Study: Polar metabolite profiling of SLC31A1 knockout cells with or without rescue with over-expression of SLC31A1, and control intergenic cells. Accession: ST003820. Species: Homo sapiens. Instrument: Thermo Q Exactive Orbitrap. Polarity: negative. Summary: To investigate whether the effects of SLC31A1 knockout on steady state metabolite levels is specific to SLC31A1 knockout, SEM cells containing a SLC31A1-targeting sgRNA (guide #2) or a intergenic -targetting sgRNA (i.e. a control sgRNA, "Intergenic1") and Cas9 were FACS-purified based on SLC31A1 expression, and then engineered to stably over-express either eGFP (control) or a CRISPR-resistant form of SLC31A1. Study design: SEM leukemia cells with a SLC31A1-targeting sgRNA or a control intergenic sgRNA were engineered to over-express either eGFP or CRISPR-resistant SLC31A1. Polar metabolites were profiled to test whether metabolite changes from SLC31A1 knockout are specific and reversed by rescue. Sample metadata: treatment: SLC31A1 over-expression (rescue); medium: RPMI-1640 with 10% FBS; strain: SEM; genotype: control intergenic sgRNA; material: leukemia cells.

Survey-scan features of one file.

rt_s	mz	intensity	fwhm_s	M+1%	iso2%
148	199.007	9.8e5	14	-	-
148	209.990	9.2e5	19	-	-
148	149.000	7.6e5	16	-	-
148	232.925	5.4e5	3	-	-
148	222.994	4.8e5	8	-	-
148	194.006	3.2e5	13	-	-
148	222.991	3.1e5	8	-	-
150	118.904	3.7e6	8	-	-
150	179.001	9.5e5	6	-	-
150	222.973	4.9e5	5	-	-
151	172.991	2.5e6	11	-	-
151	527.132	3.4e5	24	-	-
153	115.077	3.5e6	8	-	-
153	160.897	1.7e6	13	-	-
153	120.901	1.3e6	13	-	-
153	151.040	9.3e5	11	-	-
153	96.978	8.6e5	48	-	-
153	164.891	6.8e5	10	-	-
153	386.884	4.2e5	11	-	-
153	515.132	3.9e5	37	-	-
154	384.887	4.7e5	11	-	-
155	162.894	1.7e6	13	-	-
155	178.984	1.4e6	14	-	-
155	232.925	5.1e5	4	-	-
155	194.005	4.6e5	21	-	-
155	137.025	4.5e5	16	-	-
155	303.143	4.2e5	22	-	-
155	122.036	4.0e5	6	-	-
155	180.999	3.7e5	8	-	-
155	169.984	3.6e5	13	-	-
155	752.557	3.5e5	8	-	-
155	97.983	3.1e5	14	-	-
156	74.991	7.4e5	11	-	-
156	92.022	4.9e5	11	-	-
156	222.994	4.8e5	5	-	-
156	443.100	4.7e5	21	-	-
156	515.982	3.1e5	28	-	-
158	171.012	2.3e6	18	-	-
158	198.954	3.2e5	34	-	-
159	192.998	7.1e5	24	-	-
159	93.001	3.6e5	13	-	-
161	123.011	1.1e6	6	-	-
161	93.019	3.6e5	11	-	-
163	469.957	9.3e5	44	-	-
163	148.988	9.0e5	26	-	-
163	398.970	7.6e5	17	27	40
164	96.977	6.6e5	10	-	-
164	83.014	5.6e5	11	-	-
164	170.990	3.2e5	6	-	-
165	343.149	6.2e5	27	-	-
166	106.041	2.7e6	6	-	-
166	232.925	2.3e6	3	-	-
166	209.003	2.0e6	48	-	-
166	107.036	1.8e6	6	-	-
166	192.067	1.4e6	35	-	-
166	154.947	1.4e6	5	-	-
166	179.989	1.3e6	67	-	-
166	149.000	9.5e5	29	-	-
166	224.986	9.3e5	18	-	-
166	399.053	8.1e5	8	-	-
166	292.892	8.0e5	5	-	-
166	370.870	7.7e5	5	-	-
166	136.052	7.7e5	6	-	-
166	383.058	7.6e5	5	-	-
166	417.063	7.5e5	5	-	-
166	222.994	7.4e5	5	-	-
166	118.030	7.0e5	77	-	-
166	173.018	6.8e5	51	-	-
166	131.036	6.7e5	5	-	-
166	376.037	6.3e5	10	-	-
166	429.063	6.1e5	5	-	-
166	310.903	6.0e5	6	-	-
166	390.052	5.6e5	8	-	-
166	119.025	5.5e5	6	-	-
166	401.068	4.6e5	6	-	-
166	108.021	4.6e5	5	-	-
166	388.038	4.5e5	5	-	-
166	364.036	4.4e5	5	-	-
166	387.053	4.3e5	5	-	-
166	403.047	4.3e5	10	-	-
166	345.042	4.1e5	6	-	-
166	413.068	4.0e5	4	-	-
166	195.012	3.9e5	8	-	-
166	422.069	3.9e5	5	-	-
166	121.999	3.8e5	10	-	-
166	440.079	3.7e5	8	-	-
166	169.984	3.7e5	8	-	-
166	222.967	3.7e5	5	-	-
166	406.047	3.6e5	10	-	-
166	95.025	3.5e5	6	-	-
166	414.064	3.5e5	5	-	-
166	371.060	3.4e5	18	-	-
166	433.058	3.2e5	8	-	-
166	372.042	3.2e5	10	-	-
166	151.051	3.1e5	8	-	-
166	96.985	3.1e5	6	-	-
167	322.908	1.8e6	49	-	-
167	133.995	1.0e6	61	-	-
167	121.983	7.9e5	66	-	-
167	139.023	7.1e5	72	-	-
167	549.971	5.6e5	20	-	-
167	194.007	4.9e5	16	-	-
167	196.007	4.8e5	58	-	-
167	446.998	4.0e5	18	-	-
167	143.071	3.1e5	42	-	-
169	221.946	4.5e5	10	-	-
169	262.941	3.7e5	14	-	-
171	139.007	1.4e6	11	-	-
171	124.003	9.3e5	67	-	-
171	222.994	5.6e5	5	-	-
171	134.047	4.2e5	64	-	-
171	91.030	3.5e5	59	-	-
172	151.998	1.2e6	80	-	-
172	163.063	6.4e5	14	-	-
172	193.016	6.1e5	13	-	-
172	112.999	4.4e5	89	-	-
172	194.046	3.8e5	22	-	-
172	165.993	3.3e5	29	-	-
172	82.041	3.1e5	22	-	-
172	99.020	3.1e5	26	-	-
173	399.053	6.2e5	2	-	-
173	376.037	5.9e5	3	-	-
173	383.058	4.4e5	4	-	-
173	390.052	3.8e5	5	-	-
173	417.063	3.7e5	3	-	-
173	429.063	3.6e5	6	-	-
173	403.047	3.2e5	3	-	-
174	178.984	1.7e6	6	-	-
174	128.009	1.3e6	18	-	-
174	148.988	1.0e6	24	-	-
174	549.952	9.9e5	22	25	-
174	225.981	5.5e5	29	-	-
174	149.991	3.8e5	58	-	-
174	96.009	3.4e5	27	-	-
175	180.996	8.2e5	46	-	-
175	115.040	7.9e5	21	-	-
175	105.020	5.4e5	16	-	-
175	127.015	4.8e5	16	-	-
175	470.948	4.7e5	11	26	-
175	306.966	4.1e5	9	-	-
177	166.054	1.6e6	109	-	-
177	101.061	1.6e6	26	-	-
177	136.994	1.5e6	81	-	-
177	232.925	8.7e5	6	-	-
177	151.993	6.8e5	56	-	-
177	97.983	4.4e5	35	-	-
177	346.981	3.8e5	18	-	-
177	292.892	3.3e5	3	-	-
179	165.997	1.8e6	91	-	-
179	174.997	8.2e5	66	-	-
179	193.017	6.7e5	8	-	-
179	145.052	4.9e5	10	-	-
179	222.991	3.6e5	6	-	-
179	180.999	3.5e5	8	-	-
179	171.068	3.5e5	6	-	-
180	468.954	3.9e6	50	-	-
180	179.001	1.5e6	11	-	-
180	149.001	9.3e5	6	-	-
180	194.006	5.2e5	8	-	-
180	429.023	3.2e5	14	-	-
182	123.056	1.1e6	27	-	-
182	178.051	8.2e5	29	-	-
182	362.994	7.7e5	26	-	-
182	148.052	6.2e5	14	-	-
182	136.052	5.4e5	8	-	-
182	135.002	4.7e5	74	-	-
182	81.046	4.1e5	18	-	-
182	134.036	4.0e5	11	-	-
182	188.987	3.2e5	6	-	-
183	178.984	1.7e6	14	-	-
183	121.041	7.9e5	27	-	-
183	165.993	4.6e5	16	-	-
183	424.959	3.3e5	12	-	-
185	190.054	1.8e6	32	-	-
185	179.992	1.3e6	75	-	-
185	407.002	1.3e6	20	27	18
185	148.988	1.1e6	22	-	-
185	121.999	4.8e5	8	-	-
185	151.001	3.9e5	37	-	-
185	348.978	3.6e5	15	42	-
186	366.970	5.1e5	14	-	-
187	492.878	8.3e5	42	-	-
187	491.885	8.0e5	34	-	-
187	350.046	6.7e5	18	-	-
187	194.006	5.5e5	11	-	-
187	311.915	5.0e5	13	-	-
187	222.973	4.6e5	3	-	-
187	227.020	4.1e5	4	-	-
188	105.936	4.1e5	19	-	-
190	172.958	3.9e6	6	-	-
190	232.925	2.5e6	4	-	-
190	154.947	1.6e6	6	-	-
190	179.001	1.2e6	14	-	-
190	149.994	1.1e6	64	-	-
190	397.947	9.1e5	17	-	-
190	149.000	8.2e5	14	-	-
190	370.869	7.8e5	6	-	-
190	742.954	7.6e5	26	-	-
190	415.007	6.4e5	13	26	-
190	442.933	6.0e5	17	-	-
